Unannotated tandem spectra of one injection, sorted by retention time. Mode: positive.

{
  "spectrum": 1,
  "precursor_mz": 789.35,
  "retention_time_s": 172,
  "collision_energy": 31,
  "mz": [563.10, 673.35, 674.33, 691.31, 702.24, 708.17, 725.24, 738.02, 743.74, 745.15, 750.92, 754.66, 777.58, 778.29],
  "abundance": [20, 23, 25, 23, 27, 71, 26, 22, 42, 41, 25, 19, 100, 33]
}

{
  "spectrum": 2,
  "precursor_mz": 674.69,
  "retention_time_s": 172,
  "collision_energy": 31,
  "mz": [333.17, 543.00, 557.81, 563.81, 564.46, 594.91, 599.54, 600.78, 601.53, 606.54, 628.99, 631.82, 659.45, 662.96],
  "abundance": [7, 10, 7, 18, 6, 21, 7, 100, 24, 17, 16, 5, 7, 17]
}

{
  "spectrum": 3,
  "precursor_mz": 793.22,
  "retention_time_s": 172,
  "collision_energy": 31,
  "mz": [377.19, 431.25, 448.16, 476.20, 644.67, 645.27, 681.42, 687.37, 735.38, 736.59, 739.31, 739.95, 755.53, 779.91],
  "abundance": [34, 14, 15, 19, 77, 37, 17, 16, 15, 22, 15, 100, 86, 21]
}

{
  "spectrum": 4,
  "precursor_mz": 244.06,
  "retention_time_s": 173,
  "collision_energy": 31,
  "mz": [198.05, 226.93],
  "abundance": [100, 7]
}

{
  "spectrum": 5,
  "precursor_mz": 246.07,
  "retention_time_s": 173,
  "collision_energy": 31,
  "mz": [199.01, 200.03, 201.00, 228.96],
  "abundance": [9, 100, 8, 9]
}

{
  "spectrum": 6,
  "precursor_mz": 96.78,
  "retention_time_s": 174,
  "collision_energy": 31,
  "mz": [55.11, 69.00, 79.07, 97.03],
  "abundance": [32, 30, 100, 8]
}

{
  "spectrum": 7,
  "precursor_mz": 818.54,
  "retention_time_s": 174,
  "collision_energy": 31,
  "mz": [478.22, 559.15, 577.20, 630.31, 644.54, 645.26, 755.52, 763.69, 764.50, 768.12, 768.78, 793.31, 794.05, 805.15],
  "abundance": [29, 38, 27, 23, 75, 37, 82, 50, 25, 100, 86, 91, 37, 29]
}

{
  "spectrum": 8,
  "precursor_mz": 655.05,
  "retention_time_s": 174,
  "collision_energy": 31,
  "mz": [478.14, 483.62, 484.27, 511.60, 559.15, 560.22, 577.27, 595.54, 611.39, 614.61, 623.71, 630.25, 644.25, 644.89],
  "abundance": [6, 8, 11, 5, 9, 5, 8, 6, 6, 9, 5, 6, 9, 100]
}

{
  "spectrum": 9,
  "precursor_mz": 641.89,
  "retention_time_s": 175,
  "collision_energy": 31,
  "mz": [493.41, 529.15, 550.06, 562.65, 568.73, 595.15, 599.44, 605.38, 606.16, 607.11, 611.41, 612.72, 617.26, 632.88],
  "abundance": [11, 7, 8, 11, 100, 17, 31, 39, 18, 8, 18, 8, 7, 16]
}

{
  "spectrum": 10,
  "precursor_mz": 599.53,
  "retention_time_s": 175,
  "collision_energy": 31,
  "mz": [217.19, 245.06, 416.16, 493.08, 493.68, 528.13, 538.42, 546.10, 562.20, 563.18, 568.77, 570.53, 586.16, 590.44],
  "abundance": [7, 18, 7, 6, 4, 5, 28, 6, 5, 11, 100, 4, 37, 37]
}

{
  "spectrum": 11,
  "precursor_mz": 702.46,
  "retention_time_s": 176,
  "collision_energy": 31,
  "mz": [518.08, 567.62, 600.10, 631.30, 644.27, 649.57, 664.84, 665.66, 666.63, 678.87, 682.42, 683.96, 687.26, 693.04],
  "abundance": [10, 5, 7, 6, 7, 12, 40, 100, 18, 8, 12, 17, 5, 6]
}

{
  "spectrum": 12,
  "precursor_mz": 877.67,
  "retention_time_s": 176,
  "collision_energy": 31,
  "mz": [518.05, 665.60, 693.26, 694.02, 699.11, 717.13, 726.41, 791.82, 824.67, 830.74, 832.67, 840.61, 852.61, 863.55],
  "abundance": [58, 64, 74, 29, 37, 42, 100, 95, 53, 46, 40, 40, 23, 24]
}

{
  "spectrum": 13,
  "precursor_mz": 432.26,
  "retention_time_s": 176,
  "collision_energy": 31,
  "mz": [415.17],
  "abundance": [100]
}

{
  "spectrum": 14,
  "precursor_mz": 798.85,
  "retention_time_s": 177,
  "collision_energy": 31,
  "mz": [550.05, 563.13, 674.27, 691.32, 712.08, 717.31, 739.03, 753.05, 754.31, 755.15, 760.23, 761.06, 786.87, 787.68],
  "abundance": [14, 14, 22, 18, 15, 45, 17, 31, 31, 16, 19, 18, 100, 38]
}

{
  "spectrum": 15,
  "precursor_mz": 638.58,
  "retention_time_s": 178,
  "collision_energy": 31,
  "mz": [488.65, 529.18, 543.19, 558.08, 564.04, 569.10, 586.58, 591.60, 595.99, 600.91, 604.07, 606.60, 613.96, 629.72],
  "abundance": [11, 11, 11, 12, 100, 11, 7, 19, 22, 57, 13, 21, 7, 7]
}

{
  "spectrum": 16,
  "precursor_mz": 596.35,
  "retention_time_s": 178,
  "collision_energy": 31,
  "mz": [217.14, 244.98, 416.18, 488.62, 530.27, 534.74, 535.39, 546.19, 558.01, 562.87, 564.08, 582.67, 586.47, 587.14],
  "abundance": [5, 19, 4, 7, 4, 12, 11, 5, 8, 9, 100, 24, 13, 42]
}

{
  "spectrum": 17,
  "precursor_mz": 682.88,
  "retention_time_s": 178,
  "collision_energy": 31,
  "mz": [235.16, 263.05, 333.94, 550.30, 562.88, 568.78, 578.20, 605.50, 611.10, 612.30, 613.15, 617.18, 641.95, 673.16],
  "abundance": [50, 38, 12, 12, 13, 100, 14, 53, 18, 17, 20, 60, 14, 16]
}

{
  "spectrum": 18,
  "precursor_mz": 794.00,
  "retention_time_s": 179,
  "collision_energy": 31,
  "mz": [563.17, 674.30, 691.24, 706.79, 712.77, 732.18, 748.36, 749.90, 755.89, 767.73, 776.48, 777.09, 782.23, 783.07],
  "abundance": [21, 30, 27, 28, 75, 26, 35, 30, 38, 26, 19, 19, 100, 46]
}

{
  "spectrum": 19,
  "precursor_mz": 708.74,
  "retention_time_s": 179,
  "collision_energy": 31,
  "mz": [237.19, 336.27, 465.22, 495.30, 496.30, 578.41, 594.33, 659.16, 665.06, 670.92, 675.54, 676.29, 679.40, 696.73],
  "abundance": [52, 49, 16, 100, 23, 23, 22, 28, 76, 21, 53, 32, 29, 18]
}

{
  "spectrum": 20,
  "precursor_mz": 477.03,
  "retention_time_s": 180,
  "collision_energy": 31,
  "mz": [245.03, 268.20, 323.55, 337.58, 338.18, 346.17, 346.88, 416.13, 423.32, 424.67, 449.36, 450.87, 455.11, 466.41],
  "abundance": [7, 11, 4, 23, 5, 57, 20, 9, 100, 4, 4, 7, 9, 8]
}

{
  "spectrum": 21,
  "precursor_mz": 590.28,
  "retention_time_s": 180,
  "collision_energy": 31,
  "mz": [217.09, 244.98, 416.23, 480.95, 529.24, 531.46, 546.07, 556.09, 556.71, 563.16, 567.03, 571.04, 576.87, 581.13],
  "abundance": [13, 26, 8, 8, 48, 8, 8, 100, 78, 12, 15, 13, 51, 63]
}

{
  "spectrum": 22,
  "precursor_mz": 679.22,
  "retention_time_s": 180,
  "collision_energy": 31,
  "mz": [235.20, 263.05, 488.40, 543.06, 563.89, 564.57, 600.89, 606.69, 609.22, 613.65, 655.70, 667.86, 668.67, 669.70],
  "abundance": [66, 58, 16, 14, 100, 25, 79, 27, 30, 37, 36, 19, 19, 15]
}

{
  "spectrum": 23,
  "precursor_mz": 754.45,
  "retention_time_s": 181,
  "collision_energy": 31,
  "mz": [478.19, 559.31, 577.27, 596.27, 602.02, 630.30, 648.25, 669.98, 699.71, 704.38, 707.81, 708.58, 738.87, 745.21],
  "abundance": [15, 70, 19, 13, 18, 14, 13, 21, 17, 100, 26, 21, 11, 13]
}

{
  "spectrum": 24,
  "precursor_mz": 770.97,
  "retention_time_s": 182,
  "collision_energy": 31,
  "mz": [608.32, 649.58, 664.51, 684.04, 693.56, 699.11, 716.86, 717.66, 720.62, 724.22, 726.27, 726.95, 727.57, 745.84],
  "abundance": [19, 10, 7, 8, 64, 8, 38, 15, 13, 15, 100, 35, 8, 8]
}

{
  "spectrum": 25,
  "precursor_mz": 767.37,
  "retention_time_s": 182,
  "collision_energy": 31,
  "mz": [512.17, 520.90, 556.59, 570.54, 644.85, 663.53, 669.65, 674.24, 681.46, 687.30, 727.85, 736.30, 755.49, 756.50],
  "abundance": [15, 30, 17, 31, 70, 19, 18, 32, 27, 23, 16, 29, 100, 52]
}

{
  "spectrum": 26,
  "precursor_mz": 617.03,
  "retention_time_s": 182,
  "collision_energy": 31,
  "mz": [304.86, 354.45, 394.36, 395.25, 412.26, 453.41, 511.33, 569.33, 587.15, 590.26, 591.22, 594.04, 608.34, 609.38],
  "abundance": [100, 3, 4, 6, 4, 3, 5, 3, 5, 4, 5, 7, 66, 9]
}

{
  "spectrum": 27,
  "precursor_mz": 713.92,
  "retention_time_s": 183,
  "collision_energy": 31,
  "mz": [523.44, 638.43, 642.36, 664.01, 669.15, 672.83, 673.52, 675.27, 676.74, 677.76, 679.81, 692.65, 701.67],
  "abundance": [3, 4, 6, 10, 6, 5, 3, 100, 5, 4, 8, 5, 6]
}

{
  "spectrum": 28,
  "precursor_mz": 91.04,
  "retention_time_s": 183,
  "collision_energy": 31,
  "mz": [59.00, 62.01, 62.93, 72.19, 73.18, 74.14],
  "abundance": [26, 17, 7, 100, 20, 7]
}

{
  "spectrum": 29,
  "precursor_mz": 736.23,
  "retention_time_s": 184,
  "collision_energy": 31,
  "mz": [377.14, 431.18, 448.17, 476.29, 568.62, 605.29, 606.00, 611.20, 660.25, 674.67, 679.41, 682.76, 717.48, 722.62],
  "abundance": [46, 24, 23, 23, 76, 38, 16, 17, 14, 14, 78, 58, 100, 25]
}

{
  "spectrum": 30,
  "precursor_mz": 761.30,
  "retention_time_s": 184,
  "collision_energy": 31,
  "mz": [460.16, 478.21, 559.28, 560.24, 568.72, 577.18, 605.27, 630.33, 679.29, 706.96, 711.44, 717.39, 745.67, 748.33],
  "abundance": [15, 17, 35, 16, 82, 29, 17, 19, 32, 20, 100, 77, 23, 31]
}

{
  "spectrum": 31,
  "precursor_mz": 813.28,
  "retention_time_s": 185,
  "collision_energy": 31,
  "mz": [649.46, 693.49, 699.13, 717.20, 720.28, 721.12, 726.36, 727.46, 766.43, 778.41, 779.42, 790.91, 791.68, 798.11],
  "abundance": [10, 52, 7, 33, 6, 5, 100, 5, 18, 20, 7, 31, 31, 8]
}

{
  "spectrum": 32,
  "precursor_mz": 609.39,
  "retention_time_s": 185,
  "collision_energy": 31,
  "mz": [426.87, 478.15, 532.52, 538.30, 559.28, 560.19, 565.51, 566.27, 568.70, 570.31, 577.19, 595.19, 599.10, 599.91],
  "abundance": [9, 8, 12, 18, 12, 8, 8, 9, 100, 10, 21, 22, 34, 26]
}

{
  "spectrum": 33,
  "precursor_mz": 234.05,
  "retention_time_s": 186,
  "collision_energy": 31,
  "mz": [217.09],
  "abundance": [100]
}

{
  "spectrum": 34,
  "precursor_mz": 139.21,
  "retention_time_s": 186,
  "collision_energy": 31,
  "mz": [81.07, 83.13, 93.15, 95.00, 107.12, 110.25, 111.17, 112.19, 121.10, 139.11],
  "abundance": [5, 11, 6, 9, 12, 11, 48, 4, 100, 70]
}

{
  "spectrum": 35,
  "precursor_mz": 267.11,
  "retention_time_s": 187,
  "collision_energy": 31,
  "mz": [207.12, 208.09, 225.04, 226.13, 249.12, 250.09],
  "abundance": [4, 24, 100, 3, 29, 17]
}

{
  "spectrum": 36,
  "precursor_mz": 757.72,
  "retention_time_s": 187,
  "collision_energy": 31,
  "mz": [478.15, 559.23, 560.23, 563.93, 577.28, 600.62, 606.60, 630.28, 674.76, 703.21, 707.53, 708.18, 712.87, 744.40],
  "abundance": [24, 39, 21, 100, 30, 29, 18, 27, 44, 15, 82, 70, 63, 26]
}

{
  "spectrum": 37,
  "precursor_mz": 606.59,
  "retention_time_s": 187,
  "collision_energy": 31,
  "mz": [423.25, 478.21, 491.98, 534.80, 558.30, 559.23, 562.65, 564.00, 567.16, 577.18, 587.36, 591.65, 594.76, 595.74],
  "abundance": [8, 8, 9, 20, 8, 13, 18, 100, 11, 21, 10, 17, 34, 37]
}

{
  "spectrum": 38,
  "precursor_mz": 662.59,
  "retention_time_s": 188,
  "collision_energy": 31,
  "mz": [217.25, 590.43, 623.40, 650.44],
  "abundance": [3, 13, 100, 25]
}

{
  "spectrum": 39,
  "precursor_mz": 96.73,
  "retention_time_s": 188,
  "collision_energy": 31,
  "mz": [55.02, 57.21, 67.10, 69.09, 79.15, 97.13],
  "abundance": [67, 7, 19, 100, 100, 17]
}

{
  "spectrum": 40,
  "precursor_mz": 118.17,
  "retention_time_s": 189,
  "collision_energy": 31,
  "mz": [72.13],
  "abundance": [100]
}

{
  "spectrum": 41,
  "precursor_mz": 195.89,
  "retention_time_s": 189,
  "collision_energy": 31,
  "mz": [163.99, 177.07, 178.05],
  "abundance": [100, 4, 3]
}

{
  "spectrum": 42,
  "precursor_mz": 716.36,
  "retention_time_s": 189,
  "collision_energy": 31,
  "mz": [520.94, 559.29, 562.01, 570.45, 597.09, 605.79, 606.46, 610.20, 634.90, 650.84, 663.54, 670.09, 701.91, 702.62],
  "abundance": [63, 27, 24, 100, 27, 31, 24, 37, 43, 29, 43, 82, 35, 32]
}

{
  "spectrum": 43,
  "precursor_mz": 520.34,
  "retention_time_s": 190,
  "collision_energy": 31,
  "mz": [503.19],
  "abundance": [100]
}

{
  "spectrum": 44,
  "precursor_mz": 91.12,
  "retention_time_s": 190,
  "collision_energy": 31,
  "mz": [59.12, 61.07, 62.30, 63.10, 72.22, 73.12, 74.29],
  "abundance": [77, 8, 12, 31, 100, 66, 23]
}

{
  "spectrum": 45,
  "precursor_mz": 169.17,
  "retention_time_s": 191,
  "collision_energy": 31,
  "mz": [141.12, 150.15, 151.12],
  "abundance": [4, 41, 100]
}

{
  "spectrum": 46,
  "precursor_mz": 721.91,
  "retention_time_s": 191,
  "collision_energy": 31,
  "mz": [521.00, 556.60, 562.00, 568.68, 570.52, 605.77, 611.35, 617.19, 641.95, 660.43, 663.30, 664.19, 679.59, 711.34],
  "abundance": [48, 23, 22, 29, 83, 44, 17, 39, 22, 45, 36, 20, 100, 48]
}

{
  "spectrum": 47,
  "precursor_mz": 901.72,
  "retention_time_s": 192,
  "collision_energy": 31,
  "mz": [520.83, 605.18, 717.58, 754.52, 763.38, 798.92, 816.55, 822.33, 842.95, 843.72, 852.28, 853.25, 877.54, 878.58],
  "abundance": [7, 7, 7, 8, 8, 6, 10, 12, 8, 11, 100, 22, 13, 13]
}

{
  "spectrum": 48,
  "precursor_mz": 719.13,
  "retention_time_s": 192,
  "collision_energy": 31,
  "mz": [521.04, 562.08, 563.50, 570.29, 570.96, 605.98, 606.82, 609.24, 613.70, 638.55, 655.94, 663.56, 674.90, 707.10],
  "abundance": [47, 28, 27, 46, 39, 47, 19, 19, 27, 23, 20, 26, 100, 35]
}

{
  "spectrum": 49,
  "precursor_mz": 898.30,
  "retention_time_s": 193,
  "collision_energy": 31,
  "mz": [563.56, 663.69, 763.42, 812.08, 813.61, 817.63, 836.25, 845.28, 846.24, 850.86, 864.17, 877.44, 878.41, 885.25],
  "abundance": [8, 8, 7, 6, 8, 12, 13, 100, 17, 7, 8, 8, 12, 8]
}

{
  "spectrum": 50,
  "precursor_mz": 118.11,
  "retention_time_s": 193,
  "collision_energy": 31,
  "mz": [72.06],
  "abundance": [100]
}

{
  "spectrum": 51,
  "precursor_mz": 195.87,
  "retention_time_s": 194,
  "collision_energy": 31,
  "mz": [163.94, 167.11, 177.12, 178.02],
  "abundance": [100, 3, 4, 4]
}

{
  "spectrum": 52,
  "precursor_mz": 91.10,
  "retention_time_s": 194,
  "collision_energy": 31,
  "mz": [58.04, 59.20, 60.10, 62.37, 63.00, 72.03, 72.96, 74.36],
  "abundance": [4, 45, 9, 38, 23, 100, 16, 8]
}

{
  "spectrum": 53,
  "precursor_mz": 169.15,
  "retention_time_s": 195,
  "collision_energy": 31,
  "mz": [136.96, 141.14, 150.10, 151.08],
  "abundance": [4, 5, 67, 100]
}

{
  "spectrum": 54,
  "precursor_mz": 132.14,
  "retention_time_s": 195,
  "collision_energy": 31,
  "mz": [86.11],
  "abundance": [100]
}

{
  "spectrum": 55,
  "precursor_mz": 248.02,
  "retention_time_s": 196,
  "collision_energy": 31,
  "mz": [130.12, 159.12, 174.13, 188.08, 201.09, 202.10, 205.14, 206.11, 213.07, 215.03, 216.07, 229.12, 230.11, 230.93],
  "abundance": [7, 4, 4, 5, 26, 6, 31, 6, 81, 5, 6, 100, 25, 16]
}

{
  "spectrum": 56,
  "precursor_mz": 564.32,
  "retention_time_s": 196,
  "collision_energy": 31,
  "mz": [547.19],
  "abundance": [100]
}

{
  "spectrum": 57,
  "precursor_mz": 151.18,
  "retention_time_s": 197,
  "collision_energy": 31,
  "mz": [107.16, 123.06, 124.12],
  "abundance": [4, 100, 30]
}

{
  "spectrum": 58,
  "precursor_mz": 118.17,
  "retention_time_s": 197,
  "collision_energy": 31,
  "mz": [72.09],
  "abundance": [100]
}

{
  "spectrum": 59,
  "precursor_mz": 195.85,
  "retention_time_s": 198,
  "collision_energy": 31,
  "mz": [163.92, 177.05, 178.08],
  "abundance": [100, 4, 4]
}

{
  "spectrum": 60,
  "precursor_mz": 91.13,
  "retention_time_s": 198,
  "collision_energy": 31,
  "mz": [58.94, 62.08, 72.12, 73.07, 74.94, 91.06],
  "abundance": [57, 13, 100, 57, 8, 7]
}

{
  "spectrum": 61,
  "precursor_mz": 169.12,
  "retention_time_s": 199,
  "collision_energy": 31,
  "mz": [137.04, 141.15, 150.10, 151.10],
  "abundance": [6, 10, 71, 100]
}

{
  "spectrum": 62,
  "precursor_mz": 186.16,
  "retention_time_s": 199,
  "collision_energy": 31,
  "mz": [110.06, 111.10, 123.17, 138.17, 139.13, 140.12, 141.11, 143.06, 154.00, 157.06, 167.07, 168.21, 169.07, 170.03],
  "abundance": [92, 15, 11, 12, 42, 38, 11, 11, 18, 19, 100, 45, 67, 32]
}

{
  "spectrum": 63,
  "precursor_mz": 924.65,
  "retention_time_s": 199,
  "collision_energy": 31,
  "mz": [569.20, 599.37, 686.30, 687.47, 767.08, 785.18, 802.38, 807.76, 816.59, 856.87, 857.58, 865.88, 866.49, 900.39],
  "abundance": [6, 17, 31, 7, 12, 5, 7, 28, 100, 8, 17, 56, 48, 9]
}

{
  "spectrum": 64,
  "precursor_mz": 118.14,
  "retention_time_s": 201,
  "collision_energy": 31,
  "mz": [72.10],
  "abundance": [100]
}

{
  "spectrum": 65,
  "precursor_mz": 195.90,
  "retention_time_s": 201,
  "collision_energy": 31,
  "mz": [163.93, 177.08, 178.04],
  "abundance": [100, 4, 6]
}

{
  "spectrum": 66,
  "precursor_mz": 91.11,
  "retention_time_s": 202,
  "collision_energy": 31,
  "mz": [58.03, 59.09, 62.03, 63.29, 72.10, 72.98, 91.01],
  "abundance": [3, 100, 25, 10, 97, 41, 4]
}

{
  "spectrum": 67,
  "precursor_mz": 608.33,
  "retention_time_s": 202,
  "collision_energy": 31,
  "mz": [397.13, 591.19],
  "abundance": [4, 100]
}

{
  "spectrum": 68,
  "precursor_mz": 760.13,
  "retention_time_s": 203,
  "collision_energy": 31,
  "mz": [270.07, 330.25, 333.05, 387.20, 583.36, 584.37, 594.07, 649.14, 658.10, 686.26, 701.49, 702.35, 713.13, 742.61],
  "abundance": [20, 23, 17, 59, 71, 24, 100, 33, 40, 19, 85, 22, 25, 28]
}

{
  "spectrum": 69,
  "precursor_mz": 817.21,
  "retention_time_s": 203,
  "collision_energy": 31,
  "mz": [319.16, 330.19, 387.23, 447.14, 583.28, 584.40, 594.06, 657.87, 731.59, 749.77, 758.59, 759.40, 799.36, 800.32],
  "abundance": [61, 17, 45, 28, 67, 17, 18, 17, 19, 20, 100, 34, 41, 39]
}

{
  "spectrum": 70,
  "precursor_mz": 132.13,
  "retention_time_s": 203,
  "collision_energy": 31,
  "mz": [86.12],
  "abundance": [100]
}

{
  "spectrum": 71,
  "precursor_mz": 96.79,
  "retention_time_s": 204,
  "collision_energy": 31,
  "mz": [55.12, 67.18, 69.10, 79.12, 97.07],
  "abundance": [52, 4, 78, 100, 4]
}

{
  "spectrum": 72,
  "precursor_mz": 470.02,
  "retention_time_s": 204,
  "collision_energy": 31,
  "mz": [396.10, 397.26, 410.30, 423.16, 424.11, 425.11, 427.21, 437.10, 446.87, 448.97, 451.28, 452.19, 453.14, 454.70],
  "abundance": [100, 16, 5, 15, 5, 7, 6, 5, 5, 8, 19, 19, 7, 9]
}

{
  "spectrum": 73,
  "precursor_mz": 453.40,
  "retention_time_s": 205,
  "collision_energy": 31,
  "mz": [209.22, 210.21, 226.21, 336.15, 435.36, 436.38],
  "abundance": [11, 5, 5, 8, 100, 30]
}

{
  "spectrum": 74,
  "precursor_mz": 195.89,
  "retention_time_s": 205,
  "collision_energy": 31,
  "mz": [163.91, 167.05, 177.17, 178.10],
  "abundance": [100, 4, 7, 44]
}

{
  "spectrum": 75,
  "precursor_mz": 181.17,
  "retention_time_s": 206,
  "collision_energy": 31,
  "mz": [133.08, 134.12, 135.10, 136.10, 162.02],
  "abundance": [47, 100, 36, 5, 3]
}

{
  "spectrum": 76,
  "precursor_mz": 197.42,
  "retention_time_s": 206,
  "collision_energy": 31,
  "mz": [124.02, 135.20, 169.19, 178.14, 179.08, 180.13],
  "abundance": [100, 5, 4, 3, 22, 8]
}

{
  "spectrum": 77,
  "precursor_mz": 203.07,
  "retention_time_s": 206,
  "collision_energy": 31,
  "mz": [144.28, 156.05, 158.95, 160.19, 167.19, 170.42, 174.19, 183.99, 185.26, 186.24, 203.36],
  "abundance": [3, 22, 100, 5, 5, 9, 12, 3, 30, 8, 5]
}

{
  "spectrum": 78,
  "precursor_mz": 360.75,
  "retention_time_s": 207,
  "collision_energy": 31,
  "mz": [134.18, 298.23, 312.24, 313.22, 314.25, 315.38, 316.26, 317.21, 318.26, 328.16, 339.31, 341.14, 342.17, 343.23],
  "abundance": [9, 18, 59, 100, 86, 14, 32, 81, 16, 12, 10, 26, 61, 39]
}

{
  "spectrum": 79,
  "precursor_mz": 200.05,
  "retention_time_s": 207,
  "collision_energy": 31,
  "mz": [74.15, 100.08, 111.23, 124.25, 125.09, 153.40, 154.08, 167.06, 168.09, 169.14, 171.18, 181.19, 182.14, 183.10],
  "abundance": [16, 5, 6, 9, 16, 8, 53, 25, 11, 7, 6, 38, 100, 46]
}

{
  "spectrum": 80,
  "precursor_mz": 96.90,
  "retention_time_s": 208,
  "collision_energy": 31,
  "mz": [68.95, 79.11],
  "abundance": [100, 44]
}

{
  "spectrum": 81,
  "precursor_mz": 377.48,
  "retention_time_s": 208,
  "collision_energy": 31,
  "mz": [135.15, 214.34, 241.95, 243.08, 269.17, 330.24, 331.18, 332.27, 333.14, 334.21, 359.22, 360.45, 361.42, 369.14],
  "abundance": [22, 27, 26, 27, 21, 27, 26, 40, 40, 56, 33, 100, 24, 76]
}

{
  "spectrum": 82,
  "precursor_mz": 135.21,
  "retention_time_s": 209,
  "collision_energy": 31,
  "mz": [89.14, 107.22, 135.13],
  "abundance": [100, 3, 10]
}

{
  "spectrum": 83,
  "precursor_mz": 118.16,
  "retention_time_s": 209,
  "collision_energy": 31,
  "mz": [72.11],
  "abundance": [100]
}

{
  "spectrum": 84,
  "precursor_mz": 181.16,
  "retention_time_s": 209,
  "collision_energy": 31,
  "mz": [132.18, 133.16, 134.13, 135.10, 161.98],
  "abundance": [4, 60, 100, 27, 4]
}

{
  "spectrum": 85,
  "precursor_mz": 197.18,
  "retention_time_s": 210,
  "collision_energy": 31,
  "mz": [124.09, 135.18, 137.14, 151.10, 152.08, 154.05, 161.06, 163.06, 164.13, 165.10, 169.13, 178.05, 179.10, 180.16],
  "abundance": [100, 18, 8, 7, 4, 6, 7, 28, 45, 37, 8, 59, 85, 32]
}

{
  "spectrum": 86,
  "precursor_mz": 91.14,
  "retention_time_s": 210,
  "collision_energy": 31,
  "mz": [59.11, 62.23, 63.14, 72.23, 73.18, 74.18, 91.17],
  "abundance": [34, 9, 25, 96, 100, 3, 12]
}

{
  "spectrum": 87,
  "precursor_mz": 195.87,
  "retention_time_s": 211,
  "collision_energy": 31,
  "mz": [163.32, 164.00, 177.09, 178.06],
  "abundance": [15, 100, 5, 11]
}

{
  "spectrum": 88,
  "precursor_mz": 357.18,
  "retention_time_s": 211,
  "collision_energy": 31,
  "mz": [340.12, 348.62],
  "abundance": [100, 87]
}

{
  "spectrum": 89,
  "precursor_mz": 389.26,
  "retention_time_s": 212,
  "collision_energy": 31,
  "mz": [312.34, 313.23, 314.30, 324.38, 325.23, 326.21, 343.17, 344.29, 370.38, 371.27, 372.25],
  "abundance": [14, 100, 14, 7, 48, 10, 17, 4, 13, 86, 18]
}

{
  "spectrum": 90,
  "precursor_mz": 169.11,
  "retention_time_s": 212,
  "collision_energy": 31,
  "mz": [123.14, 136.94, 141.17, 150.14, 151.12],
  "abundance": [3, 12, 15, 81, 100]
}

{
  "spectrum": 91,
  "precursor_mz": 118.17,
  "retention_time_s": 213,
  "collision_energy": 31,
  "mz": [72.14],
  "abundance": [100]
}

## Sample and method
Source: Rattus norvegicus
Acquired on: Thermo Q Exactive Orbitrap
Sample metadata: material: brain tissue; method: positive mode, reversed phase C18-PFP; chromatography: Reversed phase; ACE Excel 2 C18-PFP (100 x 2.1mm, 2um)
Data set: Cocaine administration and withdrawal
Accession: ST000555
